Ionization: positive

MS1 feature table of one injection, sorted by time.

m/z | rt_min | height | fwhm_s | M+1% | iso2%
299.908 | 18.04 | 2.6e1 | 3 | - | -
199.990 | 18.04 | 1.4e1 | 2 | - | -
125.965 | 18.04 | 9.1e0 | 5 | - | -
276.903 | 18.05 | 3.4e1 | 5 | - | -
125.473 | 18.05 | 1.1e1 | 13 | - | -
155.993 | 18.05 | 1.9e1 | 3 | - | -
238.375 | 18.05 | 1.8e1 | 4 | - | -
263.870 | 18.06 | 3.5e1 | 7 | - | -
597.657 | 18.06 | 2.0e1 | 4 | - | -
218.872 | 18.06 | 1.6e1 | 6 | - | -
451.795 | 18.07 | 1.4e1 | 4 | - | -
136.464 | 18.07 | 1.4e1 | 15 | - | -
102.017 | 18.07 | 1.1e1 | 8 | - | -
435.719 | 18.07 | 1.1e1 | 7 | - | -
176.976 | 18.07 | 8.1e0 | 5 | - | -
141.002 | 18.09 | 1.3e1 | 7 | - | -
478.721 | 18.09 | 1.2e1 | 4 | - | -
365.794 | 18.09 | 9.9e0 | 7 | - | -
259.894 | 18.10 | 4.9e1 | 8 | - | -
115.971 | 18.11 | 4.9e1 | 16 | - | -
138.995 | 18.11 | 1.8e1 | 3 | - | -
294.857 | 18.11 | 1.0e1 | 4 | - | -
105.965 | 18.11 | 8.1e0 | 4 | - | -
318.801 | 18.12 | 3.5e1 | 17 | - | -
305.903 | 18.12 | 2.1e1 | 3 | - | -
187.968 | 18.12 | 1.3e1 | 5 | - | -
263.869 | 18.13 | 3.8e1 | 4 | - | -
480.725 | 18.13 | 2.9e1 | 8 | - | -
244.874 | 18.13 | 2.8e1 | 5 | - | -
149.960 | 18.14 | 2.4e1 | 7 | - | -
169.984 | 18.14 | 1.6e1 | 4 | - | -
361.800 | 18.14 | 1.4e1 | 5 | - | -
108.964 | 18.14 | 1.1e1 | 12 | - | -
201.002 | 18.14 | 9.2e0 | 4 | - | -
512.834 | 18.15 | 2.4e1 | 4 | - | -
218.880 | 18.15 | 1.3e1 | 3 | - | -
111.521 | 18.15 | 9.1e0 | 8 | - | -
509.726 | 18.16 | 2.3e1 | 14 | - | -
125.967 | 18.16 | 1.4e1 | 5 | - | -
276.905 | 18.17 | 2.4e1 | 5 | - | -
275.890 | 18.17 | 2.1e1 | 3 | - | -
144.987 | 18.17 | 1.8e1 | 7 | - | -
193.928 | 18.17 | 1.4e1 | 10 | - | -
126.964 | 18.17 | 1.2e1 | 6 | - | -
151.953 | 18.17 | 9.1e0 | 7 | - | -
127.966 | 18.17 | 8.1e0 | 5 | - | -
481.722 | 18.18 | 1.1e1 | 6 | - | -
145.931 | 18.19 | 3.2e1 | 5 | - | -
453.788 | 18.19 | 2.4e1 | 3 | - | -
140.959 | 18.19 | 1.9e1 | 6 | - | -
334.789 | 18.19 | 9.2e0 | 3 | - | -
291.863 | 18.20 | 1.5e1 | 9 | - | -
143.966 | 18.21 | 4.2e1 | 12 | - | -
481.722 | 18.21 | 1.1e1 | 6 | - | -
365.804 | 18.22 | 9.1e0 | 4 | - | -
285.899 | 18.23 | 1.5e1 | 5 | - | -
184.984 | 18.24 | 2.3e1 | 4 | - | -
256.895 | 18.24 | 1.8e1 | 3 | - | -
171.994 | 18.24 | 1.4e1 | 4 | - | -
217.867 | 18.24 | 1.2e1 | 6 | - | -
410.779 | 18.24 | 9.0e0 | 4 | - | -
218.869 | 18.25 | 1.1e1 | 5 | - | -
131.935 | 18.25 | 9.1e0 | 5 | - | -
276.898 | 18.26 | 2.3e1 | 6 | - | -
241.892 | 18.26 | 2.2e1 | 6 | - | -
171.999 | 18.26 | 1.3e1 | 6 | - | -
453.797 | 18.27 | 1.6e1 | 5 | - | -
259.896 | 18.27 | 3.3e1 | 4 | - | -
117.965 | 18.28 | 1.1e1 | 3 | - | -
143.042 | 18.28 | 8.1e0 | 4 | - | -
131.976 | 18.29 | 1.4e1 | 6 | - | -
318.796 | 18.30 | 1.8e1 | 4 | - | -
247.871 | 18.30 | 1.5e1 | 3 | - | -
263.868 | 18.31 | 3.1e1 | 10 | - | -
156.971 | 18.32 | 1.5e1 | 7 | - | -
160.975 | 18.32 | 9.1e0 | 7 | - | -
263.872 | 18.32 | 3.6e1 | 9 | - | -
241.888 | 18.32 | 2.2e1 | 4 | - | -
158.007 | 18.32 | 1.5e1 | 5 | - | -
130.009 | 18.32 | 9.1e0 | 7 | - | -
125.966 | 18.33 | 1.2e1 | 5 | - | -
145.930 | 18.34 | 2.3e1 | 5 | - | -
244.875 | 18.34 | 1.0e1 | 7 | - | -
159.972 | 18.36 | 4.1e1 | 9 | - | -
163.943 | 18.36 | 1.2e1 | 3 | - | -
111.972 | 18.37 | 3.3e1 | 12 | - | -
259.890 | 18.37 | 1.8e1 | 5 | - | -
149.954 | 18.38 | 1.4e1 | 5 | - | -
135.946 | 18.38 | 1.8e1 | 4 | - | -
304.898 | 18.38 | 1.6e1 | 5 | - | -
146.943 | 18.38 | 1.2e1 | 3 | - | -
193.928 | 18.38 | 1.2e1 | 4 | - | -
105.962 | 18.39 | 8.1e0 | 5 | - | -
276.904 | 18.40 | 2.3e1 | 4 | - | -
163.949 | 18.40 | 1.0e1 | 3 | - | -
318.804 | 18.41 | 1.0e1 | 6 | - | -
114.969 | 18.43 | 3.0e1 | 14 | - | -
143.963 | 18.44 | 4.0e1 | 29 | - | -
408.794 | 18.46 | 2.2e1 | 8 | - | -
102.013 | 18.48 | 8.1e0 | 10 | - | -
244.876 | 18.49 | 8.1e0 | 4 | - | -
182.983 | 18.50 | 3.9e1 | 5 | - | -
154.975 | 18.50 | 1.5e1 | 3 | - | -
241.891 | 18.50 | 1.5e1 | 7 | - | -
100.509 | 18.50 | 8.1e0 | 8 | - | -
112.959 | 18.51 | 1.9e1 | 10 | - | -
193.926 | 18.51 | 1.0e1 | 5 | - | -
135.949 | 18.52 | 2.4e1 | 5 | - | -
139.029 | 18.52 | 9.2e0 | 6 | - | -
184.984 | 18.53 | 1.7e1 | 5 | - | -
453.791 | 18.53 | 1.0e1 | 5 | - | -
263.872 | 18.54 | 2.4e1 | 3 | - | -
262.859 | 18.54 | 1.2e1 | 5 | - | -
235.875 | 18.56 | 1.3e1 | 6 | - | -
276.899 | 18.57 | 1.3e1 | 4 | - | -
275.890 | 18.57 | 8.7e0 | 3 | - | -
246.866 | 18.58 | 3.6e1 | 15 | - | -
146.938 | 18.59 | 1.9e1 | 5 | - | -
258.893 | 18.60 | 4.1e1 | 4 | - | -
142.962 | 18.64 | 2.7e1 | 4 | - | -
163.949 | 18.64 | 1.5e1 | 13 | - | -
146.941 | 18.65 | 2.9e1 | 8 | - | -
263.875 | 18.65 | 2.1e1 | 4 | - | -
145.938 | 18.65 | 3.8e1 | 5 | - | -
453.783 | 18.66 | 1.1e1 | 10 | - | -
156.971 | 18.67 | 1.5e1 | 7 | - | -
149.953 | 18.68 | 8.1e0 | 6 | - | -
262.873 | 18.69 | 1.4e1 | 4 | - | -
100.935 | 18.70 | 2.4e1 | 28 | - | -
193.923 | 18.70 | 9.1e0 | 5 | - | -
263.865 | 18.71 | 1.5e1 | 4 | - | -
287.888 | 18.71 | 9.1e0 | 5 | - | -
101.966 | 18.72 | 1.1e1 | 4 | - | -
145.936 | 18.74 | 3.6e1 | 3 | - | -
258.891 | 18.74 | 2.4e1 | 5 | - | -
112.963 | 18.74 | 1.6e1 | 5 | - | -
143.961 | 18.75 | 3.9e1 | 4 | - | -
139.026 | 18.76 | 9.1e0 | 2 | - | -
291.877 | 18.79 | 1.0e1 | 5 | - | -
182.986 | 18.80 | 1.4e1 | 4 | - | -
111.971 | 18.81 | 9.1e0 | 4 | - | -
163.946 | 18.82 | 1.6e1 | 3 | - | -
135.950 | 18.83 | 3.0e1 | 18 | - | -
263.869 | 18.84 | 1.9e1 | 7 | - | -
142.966 | 18.85 | 2.0e1 | 4 | - | -
154.978 | 18.85 | 1.5e1 | 4 | - | -
235.881 | 18.85 | 1.2e1 | 3 | - | -
258.887 | 18.86 | 2.6e1 | 5 | - | -
107.953 | 18.86 | 2.3e1 | 18 | - | -
143.963 | 18.87 | 3.6e1 | 16 | - | -
146.939 | 18.87 | 2.5e1 | 12 | - | -
107.957 | 18.87 | 2.0e1 | 13 | - | -
159.969 | 18.88 | 1.4e1 | 5 | - | -
184.985 | 18.89 | 1.2e1 | 5 | - | -
163.942 | 18.92 | 1.7e1 | 14 | - | -
126.959 | 18.92 | 8.9e0 | 5 | - | -
100.932 | 18.93 | 1.5e1 | 5 | - | -
258.885 | 18.93 | 2.6e1 | 8 | - | -
235.873 | 18.93 | 1.2e1 | 3 | - | -
156.970 | 18.94 | 8.4e0 | 8 | - | -
145.932 | 18.96 | 3.4e1 | 4 | - | -
142.965 | 18.96 | 2.6e1 | 4 | - | -
131.935 | 18.96 | 8.3e0 | 3 | - | -
158.003 | 18.96 | 8.1e0 | 5 | - | -
241.888 | 19.00 | 1.1e1 | 7 | - | -
408.794 | 19.02 | 1.4e1 | 4 | - | -
135.948 | 19.04 | 3.8e1 | 32 | - | -
142.965 | 19.04 | 2.4e1 | 10 | - | -
262.864 | 19.04 | 1.3e1 | 7 | - | -
100.933 | 19.06 | 2.2e1 | 3 | - | -
139.965 | 19.08 | 1.8e1 | 4 | - | -
112.958 | 19.08 | 9.4e0 | 7 | - | -
128.953 | 19.13 | 4.4e1 | 8 | - | -
163.949 | 19.15 | 2.1e1 | 5 | - | -
146.940 | 19.17 | 3.0e1 | 10 | - | -
186.963 | 19.18 | 2.6e1 | 16 | - | -
258.886 | 19.18 | 1.6e1 | 4 | - | -
100.936 | 19.20 | 2.3e1 | 9 | - | -
159.968 | 19.20 | 1.2e1 | 3 | - | -
195.914 | 19.21 | 1.0e1 | 7 | - | -
139.969 | 19.23 | 1.6e1 | 4 | - | -
182.970 | 19.25 | 1.7e1 | 6 | - | -
163.944 | 19.26 | 1.8e1 | 9 | - | -
142.961 | 19.26 | 1.4e1 | 3 | - | -
149.958 | 19.27 | 8.1e0 | 10 | - | -
128.954 | 19.28 | 3.9e1 | 7 | - | -
159.967 | 19.28 | 1.5e1 | 3 | - | -
139.026 | 19.28 | 9.1e0 | 7 | - | -
137.965 | 19.29 | 9.1e0 | 5 | - | -
258.888 | 19.30 | 1.7e1 | 7 | - | -
142.969 | 19.31 | 1.5e1 | 4 | - | -
130.969 | 19.31 | 3.6e1 | 14 | - | -
100.931 | 19.33 | 1.8e1 | 4 | - | -
163.943 | 19.33 | 1.7e1 | 5 | - | -
128.954 | 19.36 | 3.1e1 | 4 | - | -
186.962 | 19.36 | 2.2e1 | 3 | - | -
139.023 | 19.40 | 9.1e0 | 2 | - | -
100.935 | 19.42 | 1.7e1 | 5 | - | -
408.796 | 19.42 | 1.4e1 | 5 | - | -
